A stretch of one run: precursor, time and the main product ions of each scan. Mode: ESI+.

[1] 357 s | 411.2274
peakList = [
    (393.247, 91),
    (381.899, 100),
    (367.200, 96),
    (342.058, 89),
    (322.043, 83),
    (266.187, 83),
    (261.149, 96),
    (249.270, 91),
    (210.173, 85),
    (85.983, 85)
]

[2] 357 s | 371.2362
peakList = [
    (369.447, 43),
    (369.244, 41),
    (333.197, 42),
    (329.176, 46),
    (257.144, 55),
    (222.912, 51),
    (213.045, 40),
    (172.103, 46),
    (126.112, 47),
    (125.095, 100)
]

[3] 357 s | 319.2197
peakList = [
    (319.223, 100),
    (317.329, 24),
    (317.318, 20),
    (301.211, 24),
    (289.888, 19),
    (276.191, 20),
    (269.131, 25),
    (180.093, 28),
    (151.111, 21),
    (135.056, 21)
]

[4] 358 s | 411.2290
peakList = [
    (409.225, 70),
    (409.163, 97),
    (363.207, 92),
    (344.193, 84),
    (342.117, 79),
    (324.330, 100),
    (311.119, 73),
    (121.063, 83),
    (111.079, 68),
    (99.055, 78)
]

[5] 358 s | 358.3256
peakList = [
    (340.322, 80),
    (325.905, 52),
    (322.313, 100),
    (321.244, 51),
    (292.303, 83),
    (278.139, 51),
    (269.092, 59),
    (263.086, 50),
    (239.735, 55),
    (122.059, 52)
]

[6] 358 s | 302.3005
peakList = [
    (286.297, 21),
    (285.293, 30),
    (284.296, 100),
    (266.286, 25),
    (249.176, 22),
    (213.083, 20),
    (212.235, 21),
    (161.936, 14),
    (161.134, 21),
    (153.018, 17)
]

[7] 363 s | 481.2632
peakList = [
    (481.262, 100),
    (477.987, 39),
    (466.911, 37),
    (462.501, 34),
    (405.181, 35),
    (351.199, 35),
    (263.060, 38),
    (201.176, 32),
    (199.167, 64),
    (143.078, 33)
]

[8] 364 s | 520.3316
peakList = [
    (518.624, 46),
    (518.322, 46),
    (503.778, 40),
    (502.330, 97),
    (401.212, 45),
    (318.215, 40),
    (184.070, 38),
    (163.073, 39),
    (125.000, 67),
    (104.106, 100)
]

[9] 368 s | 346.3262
peakList = [
    (346.331, 100),
    (329.328, 7),
    (328.320, 18),
    (310.306, 11),
    (267.133, 5),
    (248.966, 4),
    (205.987, 4),
    (204.089, 4),
    (185.802, 5),
    (170.959, 4)
]

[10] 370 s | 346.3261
peakList = [
    (330.217, 25),
    (328.315, 100),
    (319.662, 22),
    (310.312, 58),
    (292.299, 38),
    (281.308, 24),
    (209.124, 27),
    (205.094, 32),
    (187.960, 23),
    (96.900, 24)
]

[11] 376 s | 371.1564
peakList = [
    (371.160, 100),
    (361.755, 18),
    (336.321, 24),
    (319.320, 20),
    (311.168, 18),
    (250.120, 18),
    (202.018, 18),
    (171.008, 17),
    (168.958, 18),
    (110.924, 20)
]

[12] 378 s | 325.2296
peakList = [
    (325.230, 59),
    (323.160, 24),
    (310.306, 100),
    (307.266, 25),
    (239.242, 25),
    (229.221, 29),
    (207.128, 26),
    (137.139, 32),
    (109.105, 28),
    (97.100, 24)
]

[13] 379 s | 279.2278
peakList = [
    (279.228, 100),
    (277.176, 83),
    (261.187, 50),
    (167.102, 41),
    (166.135, 48),
    (165.168, 46),
    (157.100, 40),
    (143.900, 53),
    (123.116, 39),
    (121.062, 43)
]

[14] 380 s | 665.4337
peakList = [
    (665.440, 100),
    (662.914, 9),
    (628.373, 9),
    (479.289, 8),
    (355.150, 34),
    (351.142, 9),
    (337.104, 12),
    (310.855, 9),
    (193.120, 10),
    (116.112, 9)
]

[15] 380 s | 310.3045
peakList = [
    (310.307, 100),
    (303.030, 17),
    (295.271, 19),
    (269.206, 17),
    (249.148, 16),
    (216.133, 17),
    (200.869, 17),
    (177.124, 17),
    (137.090, 19),
    (109.103, 39)
]

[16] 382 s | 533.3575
peakList = [
    (518.442, 83),
    (386.424, 58),
    (370.200, 53),
    (362.129, 100),
    (361.698, 52),
    (360.069, 56),
    (344.207, 49),
    (288.210, 48),
    (202.151, 52),
    (105.034, 53)
]

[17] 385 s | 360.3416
peakList = [
    (358.341, 36),
    (342.330, 30),
    (285.237, 43),
    (251.153, 38),
    (250.258, 30),
    (212.952, 29),
    (183.083, 28),
    (178.999, 46),
    (163.074, 100),
    (76.874, 34)
]

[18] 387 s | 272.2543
peakList = [
    (265.749, 72),
    (256.232, 67),
    (255.229, 78),
    (217.193, 76),
    (211.201, 69),
    (208.253, 74),
    (167.072, 93),
    (137.097, 67),
    (115.072, 72),
    (95.086, 100)
]

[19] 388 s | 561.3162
peakList = [
    (559.339, 47),
    (559.328, 71),
    (558.992, 64),
    (558.848, 95),
    (558.658, 100),
    (548.630, 50),
    (365.131, 66),
    (288.920, 65),
    (261.142, 49),
    (227.195, 67)
]

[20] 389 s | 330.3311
peakList = [
    (330.336, 100),
    (316.144, 33),
    (312.324, 83),
    (296.157, 35),
    (282.317, 46),
    (268.295, 34),
    (257.032, 43),
    (212.235, 48),
    (167.018, 34),
    (91.058, 35)
]

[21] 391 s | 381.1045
peakList = [
    (381.104, 100),
    (379.159, 30),
    (298.164, 25),
    (297.992, 27),
    (297.240, 51),
    (295.137, 27),
    (268.119, 24),
    (251.203, 23),
    (109.070, 30),
    (105.064, 24)
]

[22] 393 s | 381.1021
peakList = [
    (379.278, 57),
    (379.251, 100),
    (379.155, 42),
    (364.235, 55),
    (354.741, 59),
    (329.125, 48),
    (297.240, 94),
    (263.089, 40),
    (260.885, 47),
    (105.032, 61)
]

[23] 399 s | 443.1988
peakList = [
    (441.298, 73),
    (409.751, 72),
    (407.733, 53),
    (339.211, 60),
    (308.295, 48),
    (307.935, 46),
    (287.059, 50),
    (276.171, 48),
    (227.203, 100),
    (193.067, 47)
]

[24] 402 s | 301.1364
peakList = [
    (301.139, 100),
    (293.168, 20),
    (283.053, 18),
    (263.234, 20),
    (245.152, 21),
    (245.093, 21),
    (237.221, 26),
    (227.020, 21),
    (163.116, 26),
    (84.049, 23)
]

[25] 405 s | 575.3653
peakList = [
    (573.704, 70),
    (573.661, 100),
    (573.331, 61),
    (572.661, 70),
    (572.335, 71),
    (537.984, 57),
    (470.411, 60),
    (383.788, 54),
    (364.042, 56),
    (256.230, 62)
]

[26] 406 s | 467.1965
peakList = [
    (465.328, 91),
    (464.400, 56),
    (447.258, 61),
    (385.294, 74),
    (355.082, 100),
    (281.903, 63),
    (272.334, 55),
    (240.142, 65),
    (227.200, 62),
    (198.969, 99)
]

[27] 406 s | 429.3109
peakList = [
    (429.316, 100),
    (427.391, 31),
    (427.323, 20),
    (411.233, 13),
    (396.347, 12),
    (362.206, 15),
    (326.340, 12),
    (324.327, 88),
    (246.225, 13),
    (226.955, 12)
]

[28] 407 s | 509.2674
peakList = [
    (507.325, 11),
    (473.494, 8),
    (467.197, 10),
    (439.175, 8),
    (430.322, 19),
    (429.320, 100),
    (371.243, 8),
    (188.154, 7),
    (184.957, 9),
    (153.055, 8)
]

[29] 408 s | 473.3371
peakList = [
    (473.342, 100),
    (471.328, 29),
    (464.687, 25),
    (387.250, 21),
    (375.265, 28),
    (251.058, 21),
    (210.930, 32),
    (166.037, 22),
    (120.092, 24),
    (95.084, 23)
]

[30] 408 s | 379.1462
peakList = [
    (379.151, 100),
    (323.262, 8),
    (298.986, 7),
    (278.248, 10),
    (264.249, 7),
    (243.140, 7),
    (243.109, 7),
    (231.965, 7),
    (226.091, 11),
    (121.102, 9)
]

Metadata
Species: Homo sapiens
Mass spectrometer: maXis
Sample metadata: material: skin swab; clinical group: healthy; method: electrospray ionization (positive), C18 reverse phase, maXis Impact; extract: ethanol-water (1:1)
Project: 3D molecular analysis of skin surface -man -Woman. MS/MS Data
